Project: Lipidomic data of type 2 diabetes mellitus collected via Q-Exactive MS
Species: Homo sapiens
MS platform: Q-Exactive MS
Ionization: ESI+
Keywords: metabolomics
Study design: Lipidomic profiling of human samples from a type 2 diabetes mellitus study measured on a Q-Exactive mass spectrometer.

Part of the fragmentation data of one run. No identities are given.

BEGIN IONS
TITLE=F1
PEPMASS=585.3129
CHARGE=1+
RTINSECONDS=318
73.0290 3
89.0603 2
116.9681 68
134.9785 3
152.9891 2
195.0360 100
196.0391 2
271.1445 3
299.1388 74
300.1419 7
540.3828 3
END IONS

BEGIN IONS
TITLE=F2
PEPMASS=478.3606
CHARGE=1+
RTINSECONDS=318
59.0611 7
60.0816 9
71.0862 3
88.0759 4
89.0601 2
92.0203 2
116.9682 59
119.0856 4
195.0360 100
196.0390 4
284.3311 22
END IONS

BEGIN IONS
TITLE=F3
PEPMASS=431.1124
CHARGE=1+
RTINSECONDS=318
60.0817 4
69.0706 3
70.0658 3
71.0860 4
79.0551 3
81.0704 4
83.0860 3
85.0656 3
95.0863 4
107.0852 2
109.1014 3
110.1048 2
116.0708 5
116.9681 100
134.9788 5
152.9878 2
195.0360 78
237.0824 70
237.1041 3
327.2045 2
412.4426 11
413.3414 3
END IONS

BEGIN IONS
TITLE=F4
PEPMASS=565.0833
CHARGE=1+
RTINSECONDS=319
89.0602 7
116.9682 62
118.9837 4
133.0860 4
134.9782 2
137.0457 2
152.9888 2
159.0147 3
184.8557 4
192.8977 2
195.0360 100
196.0394 3
217.0182 3
268.9498 8
310.9966 6
329.0067 8
353.0432 3
371.0540 67
372.0562 4
547.3308 2
END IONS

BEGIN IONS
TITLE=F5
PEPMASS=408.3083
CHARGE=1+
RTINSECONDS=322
57.0706 3
71.0861 3
81.0191 95
89.0601 7
94.0267 42
95.0349 5
100.0396 3
108.0422 10
122.0573 5
133.0856 3
136.0731 8
137.0808 4
150.0887 11
164.1042 11
178.1199 13
192.1349 8
195.1229 3
206.1517 13
220.1667 5
221.1746 68
222.1803 5
236.1620 3
248.1618 7
250.1773 100
251.1801 5
266.1721 29
362.3022 10
391.3407 6
406.2922 9
END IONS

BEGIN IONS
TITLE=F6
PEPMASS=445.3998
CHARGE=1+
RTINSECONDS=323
59.0612 98
60.0563 8
60.0816 100
67.0550 2
81.0704 3
83.0862 2
95.0859 3
107.0861 2
173.1325 2
228.1959 2
410.2873 38
END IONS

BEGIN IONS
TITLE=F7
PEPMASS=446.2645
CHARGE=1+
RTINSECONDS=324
57.0707 3
59.0612 39
60.0563 9
60.0816 84
61.0848 4
69.0705 3
71.0862 4
81.0703 4
92.0214 4
95.0859 4
107.0859 3
149.0231 20
170.0421 5
173.1323 3
378.2602 3
410.2875 100
411.2917 8
446.2637 97
END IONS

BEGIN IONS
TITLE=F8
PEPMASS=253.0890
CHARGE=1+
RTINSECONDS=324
59.0612 100
108.9268 21
116.9682 47
126.9368 4
132.9630 5
150.9558 3
168.9839 14
195.0360 47
END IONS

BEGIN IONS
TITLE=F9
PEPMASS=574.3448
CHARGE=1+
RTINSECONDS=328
92.0237 2
104.1070 3
116.9682 72
134.9788 2
195.0360 100
END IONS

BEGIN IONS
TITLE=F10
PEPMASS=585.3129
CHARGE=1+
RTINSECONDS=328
59.0612 2
116.9682 80
134.9782 3
152.9892 2
195.0361 100
240.1252 2
271.1437 3
299.1388 77
300.1422 6
END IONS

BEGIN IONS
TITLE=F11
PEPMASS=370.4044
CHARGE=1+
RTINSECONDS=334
116.9681 89
118.9837 5
134.9784 3
152.9890 2
159.0145 3
184.8553 4
192.8971 2
195.0359 100
268.9493 6
310.9965 4
329.0071 13
352.3930 7
353.0430 4
370.4041 7
END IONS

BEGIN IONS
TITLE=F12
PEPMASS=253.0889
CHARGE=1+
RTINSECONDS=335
59.0612 100
108.9268 30
116.9682 43
126.9371 6
132.9628 11
168.9837 19
195.0361 51
211.0307 2
END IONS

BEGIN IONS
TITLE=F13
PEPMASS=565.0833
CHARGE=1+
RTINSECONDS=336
60.0814 2
89.0602 6
116.9681 60
118.9839 3
133.0861 4
134.9784 2
159.0146 3
184.8555 4
192.8976 2
195.0360 100
196.0393 3
268.9495 7
310.9966 5
329.0069 9
353.0443 3
371.0541 70
372.0589 3
END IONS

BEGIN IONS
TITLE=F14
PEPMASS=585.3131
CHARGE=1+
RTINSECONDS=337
116.9682 73
134.9787 2
195.0360 100
299.1389 10
END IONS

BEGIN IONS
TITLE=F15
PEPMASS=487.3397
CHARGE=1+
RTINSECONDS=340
59.0609 4
69.0703 3
81.0701 4
95.0854 3
100.1125 5
109.1010 3
120.0802 3
181.0095 5
189.0885 21
191.1030 3
205.0804 3
207.0997 5
209.1148 7
263.1610 9
301.2107 3
303.2282 6
321.2397 100
322.2428 9
445.2600 3
487.3351 37
END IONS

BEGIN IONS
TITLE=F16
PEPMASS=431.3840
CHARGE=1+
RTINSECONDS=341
67.0550 2
69.0706 3
81.0705 4
83.0860 3
95.0860 5
103.0544 3
109.1013 2
116.9682 7
120.0809 100
121.0844 15
166.0861 62
167.0896 10
195.0361 7
237.0827 6
297.2781 4
END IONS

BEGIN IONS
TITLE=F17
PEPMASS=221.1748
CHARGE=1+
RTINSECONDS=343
81.0191 100
90.9773 2
91.0545 4
93.0705 2
94.0267 67
95.0346 7
98.9757 20
105.0700 2
108.0421 12
116.9860 9
118.9838 12
119.0493 3
119.0854 3
122.0578 3
136.0733 9
137.0809 2
150.0889 8
158.0124 2
161.0302 6
161.1320 2
164.1051 11
178.1205 13
192.1365 2
END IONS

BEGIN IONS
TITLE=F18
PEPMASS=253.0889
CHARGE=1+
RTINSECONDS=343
59.0612 100
108.9269 4
116.9681 40
168.9836 2
195.0359 40
END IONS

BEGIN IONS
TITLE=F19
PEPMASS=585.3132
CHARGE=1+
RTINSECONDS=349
59.0611 2
73.0290 2
116.9681 69
134.9779 3
195.0359 100
196.0396 2
299.1389 12
END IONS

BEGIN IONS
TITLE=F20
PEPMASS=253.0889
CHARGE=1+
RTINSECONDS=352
59.0612 100
108.9268 32
116.9682 49
126.9370 4
132.9628 10
150.9560 4
168.9839 24
193.0026 4
195.0361 42
END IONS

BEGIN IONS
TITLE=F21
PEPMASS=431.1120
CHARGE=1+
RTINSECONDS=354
60.0815 5
69.0708 3
71.0860 2
85.0650 2
85.1017 2
109.1016 2
116.9682 100
120.0809 31
121.0847 3
123.1172 3
134.9790 8
152.9889 4
166.0863 19
167.0896 3
195.0361 83
237.0825 79
238.0862 3
362.1024 2
END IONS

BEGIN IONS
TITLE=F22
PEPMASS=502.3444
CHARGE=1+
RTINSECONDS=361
57.0708 4
133.0648 3
177.0907 4
289.0984 17
345.1610 43
346.1640 3
401.2236 100
402.2271 10
457.2863 68
458.2895 7
502.3436 10
END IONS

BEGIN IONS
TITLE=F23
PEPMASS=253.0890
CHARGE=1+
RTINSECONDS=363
59.0612 100
92.0193 2
108.9268 33
116.9681 49
126.9371 6
132.9633 9
168.9837 21
195.0359 39
END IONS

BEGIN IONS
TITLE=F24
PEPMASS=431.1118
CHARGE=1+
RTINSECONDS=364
60.0816 5
69.0704 2
71.0862 2
83.0861 2
86.0970 4
92.0229 7
97.0653 2
116.9682 100
120.0810 3
134.9786 11
195.0360 98
237.0828 58
413.3404 4
END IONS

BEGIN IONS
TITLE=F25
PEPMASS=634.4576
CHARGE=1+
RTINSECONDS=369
120.0809 100
121.0648 2
121.0844 2
180.1017 58
195.0364 4
326.1633 2
382.3102 4
410.3047 10
440.3093 3
589.3980 2
END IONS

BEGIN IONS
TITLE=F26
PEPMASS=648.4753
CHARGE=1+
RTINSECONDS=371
59.0611 59
60.0815 5
116.9681 5
120.0808 100
180.1016 65
195.0359 9
326.1632 8
382.3074 3
410.3046 6
513.2857 2
588.3950 2
648.4751 3
END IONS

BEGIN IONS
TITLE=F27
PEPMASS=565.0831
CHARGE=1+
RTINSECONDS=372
89.0602 8
116.9681 60
118.9838 4
133.0858 4
134.9787 2
159.0148 2
161.0300 2
184.8558 3
195.0359 100
268.9489 7
310.9970 6
329.0067 9
353.0428 2
371.0539 62
372.0563 4
547.3306 2
END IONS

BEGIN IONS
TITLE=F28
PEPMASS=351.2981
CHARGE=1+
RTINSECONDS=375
58.0658 3
69.0705 2
83.0221 100
83.0608 3
92.0202 4
105.0703 7
109.0449 6
118.0652 2
123.0245 11
133.1039 5
138.0712 3
150.0717 8
162.0706 3
171.1201 5
179.0979 6
191.0977 6
212.0867 9
217.0772 3
253.1138 6
266.1078 3
268.2997 7
280.1240 2
281.1324 11
291.2651 22
324.1506 57
351.2979 81
END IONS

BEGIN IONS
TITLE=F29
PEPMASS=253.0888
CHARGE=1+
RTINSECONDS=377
59.0612 100
81.0705 2
108.9269 35
116.9682 47
126.9370 6
132.9631 13
150.9555 5
168.9839 24
193.0023 4
195.0360 51
END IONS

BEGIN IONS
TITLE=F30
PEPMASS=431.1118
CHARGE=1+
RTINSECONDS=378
57.0705 2
60.0816 2
71.0861 2
92.0209 8
95.0857 2
98.0968 4
116.1076 2
116.9682 100
134.9788 8
152.9887 3
156.1379 3
165.0910 4
174.1485 19
195.0360 95
196.0390 3
237.0828 80
255.1909 2
297.1528 2
297.2788 9
392.3397 11
END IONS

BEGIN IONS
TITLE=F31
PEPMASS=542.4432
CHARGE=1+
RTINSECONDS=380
56.0503 45
59.0612 20
60.0815 3
73.0288 3
97.0764 8
99.0919 3
100.1123 2
125.0703 4
187.0866 7
218.1286 100
219.1319 6
484.3900 52
485.3924 9
END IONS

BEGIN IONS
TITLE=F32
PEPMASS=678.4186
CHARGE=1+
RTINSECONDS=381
56.0503 48
97.0764 9
99.0921 3
116.9682 6
125.0707 3
159.0920 4
187.0872 7
195.0365 5
218.1285 100
219.1312 3
484.3203 2
484.3894 54
485.3948 8
END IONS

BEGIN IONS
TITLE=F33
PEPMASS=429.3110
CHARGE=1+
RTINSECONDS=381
165.0907 6
376.3181 8
377.3215 4
390.3337 100
391.3371 55
392.3400 16
393.3421 2
429.3112 22
END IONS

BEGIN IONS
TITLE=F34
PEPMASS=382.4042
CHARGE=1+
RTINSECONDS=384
57.0705 3
58.0659 100
71.0861 4
81.0700 2
324.3621 88
325.3661 9
354.3717 4
382.4029 99
END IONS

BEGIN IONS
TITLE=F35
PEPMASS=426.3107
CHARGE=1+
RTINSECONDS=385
376.3193 8
390.3339 100
391.3369 11
426.3107 38
END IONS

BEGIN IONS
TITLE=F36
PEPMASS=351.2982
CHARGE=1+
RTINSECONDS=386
58.0659 9
70.0532 5
71.0862 3
83.0222 100
83.0608 5
92.0205 12
95.0860 4
101.0089 2
105.0699 3
108.0805 3
109.0453 11
118.0657 4
120.0809 3
123.0242 11
133.1043 4
138.0716 13
148.0560 3
150.0713 10
162.0714 9
171.1197 6
179.0983 12
191.0978 15
207.0935 3
212.0867 8
239.0968 3
253.1131 11
266.1081 5
268.2981 17
270.8142 2
280.1239 5
281.1320 19
291.2664 25
311.3069 4
324.1502 86
341.9577 3
351.2981 57
END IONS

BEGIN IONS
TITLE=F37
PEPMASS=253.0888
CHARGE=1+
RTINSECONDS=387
59.0612 100
108.9268 30
116.9682 46
126.9373 5
132.9629 8
168.9838 19
195.0361 43
END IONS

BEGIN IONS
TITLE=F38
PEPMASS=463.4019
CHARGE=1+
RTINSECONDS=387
57.0707 3
59.0612 76
60.0561 3
60.0816 100
67.0551 2
69.0707 4
74.0971 3
81.0705 4
83.0860 3
92.0185 5
92.0240 7
93.0701 4
95.0859 3
107.0856 3
109.1015 4
120.0808 20
123.1173 2
127.0727 9
135.1177 2
171.1380 3
180.1018 17
336.3263 9
358.8150 2
368.3532 8
404.3266 4
418.3308 8
END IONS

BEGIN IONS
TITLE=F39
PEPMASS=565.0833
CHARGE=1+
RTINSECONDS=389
89.0602 7
116.9681 53
118.9836 3
133.0863 3
159.0153 3
184.8564 3
195.0360 100
196.0391 3
268.9493 7
295.0023 2
310.9956 7
329.0069 10
353.0430 3
371.0540 59
372.0557 4
547.3316 2
END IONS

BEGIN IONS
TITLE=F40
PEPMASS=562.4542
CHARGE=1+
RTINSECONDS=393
59.0612 2
92.0224 3
116.9682 90
134.9786 10
152.9892 5
195.0361 89
237.0828 100
237.1068 3
326.3777 33
368.4247 21
END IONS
